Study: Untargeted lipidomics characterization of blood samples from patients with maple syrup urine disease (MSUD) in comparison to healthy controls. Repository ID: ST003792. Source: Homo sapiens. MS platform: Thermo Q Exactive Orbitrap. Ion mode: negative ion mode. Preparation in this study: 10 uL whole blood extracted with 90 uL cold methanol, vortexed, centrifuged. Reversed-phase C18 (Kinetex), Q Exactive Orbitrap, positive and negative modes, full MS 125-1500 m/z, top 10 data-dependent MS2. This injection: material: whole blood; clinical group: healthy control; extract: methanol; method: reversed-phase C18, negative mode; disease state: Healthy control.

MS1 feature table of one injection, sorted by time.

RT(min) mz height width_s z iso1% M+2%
2.40 558.332 2.0e5 3 - - -
2.40 612.388 1.1e5 2 - - -
2.40 145.595 7.7e4 3 - - -
2.40 874.508 7.5e4 4 - - -
2.40 409.332 7.0e4 5 - - -
2.40 367.321 6.7e4 3 - - -
2.40 724.390 6.5e4 3 - - -
2.40 173.044 5.5e4 9 - - -
2.40 680.354 5.4e4 5 - - -
2.40 197.154 5.4e4 4 - - -
2.40 243.124 5.1e4 10 - - -
2.40 560.330 4.9e4 3 - - -
2.40 259.119 4.2e4 15 - - -
2.40 173.081 3.8e4 4 - - -
2.42 397.244 2.2e5 3 - - -
2.42 562.440 2.1e5 3 - - -
2.42 355.158 2.0e5 2 - - -
2.42 860.599 1.6e5 3 - - -
2.42 499.379 1.6e5 3 1 39 -
2.42 266.931 1.6e5 3 - - -
2.42 549.429 1.6e5 2 - - -
2.42 423.348 1.4e5 9 1 32 -
2.42 351.220 1.3e5 3 - - -
2.42 615.459 1.2e5 3 1 60 -
2.42 488.314 1.2e5 3 - - -
2.42 535.400 1.0e5 4 - - -
2.42 413.222 9.5e4 3 - - -
2.42 431.194 9.1e4 3 - - -
2.42 301.238 8.6e4 3 - - -
2.42 257.176 8.0e4 105 - - -
2.42 245.103 7.5e4 4 - - -
2.42 417.340 7.3e4 3 - - -
2.42 306.134 6.9e4 4 - - -
2.42 159.029 6.4e4 7 - - -
2.42 183.102 5.1e4 26 - - -
2.42 219.087 4.6e4 4 - - -
2.42 153.091 4.2e4 52 - - -
2.42 182.988 3.9e4 27 - - -
2.42 129.018 3.3e4 27 - - -
2.42 163.060 2.6e4 7 - - -
